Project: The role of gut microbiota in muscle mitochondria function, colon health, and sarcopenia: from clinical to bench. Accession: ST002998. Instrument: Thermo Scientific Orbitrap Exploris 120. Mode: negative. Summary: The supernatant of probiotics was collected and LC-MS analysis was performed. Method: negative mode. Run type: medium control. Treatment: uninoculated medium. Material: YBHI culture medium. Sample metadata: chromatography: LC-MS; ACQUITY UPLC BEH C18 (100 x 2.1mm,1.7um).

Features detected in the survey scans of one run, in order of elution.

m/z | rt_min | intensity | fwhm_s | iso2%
283.3 | 0.20 | 4.0e5 | 14 | -
666.1 | 0.22 | 4.9e5 | 3 | -
291.1 | 0.23 | 2.1e6 | 4 | -
277.0 | 0.23 | 9.2e5 | 3 | -
259.0 | 0.23 | 7.1e5 | 3 | -
489.3 | 0.23 | 6.9e5 | 3 | -
377.1 | 0.25 | 2.2e6 | 3 | -
315.0 | 0.25 | 1.1e6 | 3 | -
107.0 | 0.25 | 8.9e5 | 3 | -
351.1 | 0.25 | 7.3e5 | 4 | -
245.0 | 0.25 | 5.5e5 | 3 | -
191.0 | 0.25 | 4.7e5 | 5 | -
273.0 | 0.25 | 3.3e5 | 4 | -
257.0 | 0.25 | 3.3e5 | 4 | -
105.9 | 0.25 | 1.8e5 | 3 | -
275.0 | 0.25 | 1.8e5 | 4 | -
231.0 | 0.26 | 3.0e6 | 3 | -
158.9 | 0.26 | 3.0e6 | 3 | -
186.0 | 0.26 | 1.4e6 | 3 | -
353.2 | 0.26 | 1.2e6 | 3 | -
153.0 | 0.26 | 1.2e6 | 3 | -
289.0 | 0.26 | 9.2e5 | 3 | -
421.2 | 0.26 | 7.0e5 | 3 | -
473.3 | 0.26 | 6.9e5 | 2 | -
229.0 | 0.26 | 6.5e5 | 3 | -
80.0 | 0.26 | 5.3e5 | 3 | -
381.2 | 0.26 | 4.9e5 | 3 | -
397.2 | 0.26 | 4.3e5 | 3 | -
160.9 | 0.26 | 3.7e5 | 3 | -
367.2 | 0.26 | 3.3e5 | 5 | -
271.0 | 0.26 | 2.5e5 | 3 | -
365.2 | 0.26 | 2.2e5 | 3 | -
230.0 | 0.27 | 2.1e6 | 3 | -
323.2 | 0.27 | 1.9e6 | 2 | -
215.0 | 0.27 | 1.6e6 | 5 | -
337.2 | 0.27 | 1.6e6 | 3 | -
307.1 | 0.27 | 1.6e6 | 3 | -
183.0 | 0.27 | 1.3e6 | 3 | -
417.2 | 0.27 | 1.2e6 | 3 | -
407.2 | 0.27 | 8.5e5 | 3 | -
393.2 | 0.27 | 8.4e5 | 4 | 26
233.0 | 0.27 | 7.3e5 | 5 | -
250.1 | 0.27 | 2.9e5 | 8 | -
409.2 | 0.27 | 2.5e5 | 3 | -
251.0 | 0.27 | 2.3e5 | 3 | -
74.0 | 0.27 | 1.8e5 | 15 | -
337.0 | 0.28 | 3.1e6 | 3 | -
323.1 | 0.28 | 8.7e5 | 4 | -
253.0 | 0.28 | 7.2e5 | 5 | -
185.0 | 0.28 | 5.7e5 | 8 | -
274.1 | 0.28 | 4.4e5 | 7 | -
165.0 | 0.29 | 2.9e6 | 3 | -
223.0 | 0.29 | 2.7e6 | 3 | -
194.0 | 0.29 | 1.2e6 | 2 | -
91.0 | 0.29 | 9.1e5 | 3 | -
281.0 | 0.29 | 8.9e5 | 3 | -
190.1 | 0.29 | 8.4e5 | 8 | -
205.2 | 0.29 | 5.4e5 | 2 | -
331.1 | 0.29 | 4.0e5 | 7 | -
396.2 | 0.29 | 3.9e5 | 5 | -
195.1 | 0.30 | 1.4e6 | 3 | -
129.0 | 0.30 | 9.0e5 | 5 | -
336.3 | 0.30 | 8.9e5 | 2 | -
375.2 | 0.30 | 5.4e5 | 3 | -
543.3 | 0.30 | 5.0e5 | 3 | -
81.0 | 0.30 | 4.8e5 | 5 | -
270.2 | 0.30 | 4.7e5 | 3 | -
202.0 | 0.30 | 4.6e5 | 3 | -
373.0 | 0.30 | 2.8e5 | 3 | -
435.3 | 0.30 | 1.7e5 | 4 | -
417.3 | 0.31 | 2.2e6 | 2 | -
128.1 | 0.31 | 2.1e6 | 3 | -
258.0 | 0.31 | 2.1e6 | 4 | -
84.9 | 0.31 | 1.3e6 | 4 | -
207.0 | 0.31 | 1.2e6 | 3 | -
332.2 | 0.31 | 9.4e5 | 3 | -
177.1 | 0.31 | 8.7e5 | 2 | -
237.1 | 0.31 | 8.0e5 | 2 | -
209.0 | 0.31 | 6.4e5 | 3 | -
196.1 | 0.31 | 6.3e5 | 3 | -
125.0 | 0.31 | 5.2e5 | 3 | -
390.3 | 0.31 | 4.7e5 | 5 | -
332.7 | 0.31 | 4.1e5 | 4 | -
172.1 | 0.32 | 2.3e6 | 3 | -
206.1 | 0.32 | 1.8e6 | 2 | -
263.0 | 0.32 | 1.7e6 | 3 | -
113.0 | 0.32 | 1.6e6 | 4 | -
135.0 | 0.32 | 1.4e6 | 3 | -
181.1 | 0.32 | 1.4e6 | 3 | -
163.0 | 0.32 | 8.0e5 | 3 | -
193.1 | 0.32 | 7.5e5 | 2 | -
204.0 | 0.32 | 7.4e5 | 4 | -
184.0 | 0.32 | 6.3e5 | 3 | -
247.0 | 0.32 | 4.9e5 | 4 | -
238.1 | 0.32 | 4.1e5 | 5 | -
246.1 | 0.32 | 3.6e5 | 3 | -
271.1 | 0.32 | 3.4e5 | 3 | -
349.1 | 0.32 | 2.7e5 | 5 | -
272.1 | 0.32 | 2.4e5 | 3 | -
154.0 | 0.32 | 2.2e5 | 3 | -
